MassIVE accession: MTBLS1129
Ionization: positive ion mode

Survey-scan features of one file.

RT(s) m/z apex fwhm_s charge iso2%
135 420.260 5.0e3 2 - -
135 640.814 4.9e3 3 2 -
135 404.730 4.9e3 2 - -
135 304.638 4.6e3 2 - -
135 650.727 4.5e3 3 2 -
135 400.186 1.2e4 2 - -
135 403.484 9.1e3 2 - -
135 304.385 8.0e3 2 - -
135 418.159 7.4e3 1 3 -
135 400.515 7.2e3 2 3 -
135 313.875 5.5e3 2 - -
135 589.037 5.5e3 2 - -
135 386.856 5.3e3 2 3 -
135 332.217 5.1e3 2 - -
135 435.047 4.4e3 2 - -
135 410.835 4.4e3 2 - -
135 396.207 6.9e3 2 - -
135 536.803 6.6e3 2 2 -
135 779.856 6.3e3 2 2 -
135 703.731 6.1e3 2 2 -
135 394.426 4.8e3 2 2 -
135 532.286 4.6e3 2 - -
135 605.316 4.5e3 2 1 -
136 586.340 2.1e4 2 2 -
136 512.915 1.5e4 2 - -
136 318.172 1.3e4 2 - -
136 480.258 1.1e4 2 2 -
136 403.879 9.0e3 2 3 -
136 298.096 7.1e3 2 - -
136 435.251 6.9e3 2 - -
136 390.211 6.4e3 2 - -
136 303.161 6.4e3 1 - -
136 513.582 6.0e3 3 - -
136 393.238 5.8e3 2 - -
136 768.864 4.5e3 2 - -
136 394.677 4.5e3 2 - -
136 527.577 4.3e3 3 - -
136 303.411 4.2e3 2 - -
136 229.152 8.6e3 2 - -
136 286.120 4.2e3 2 - -
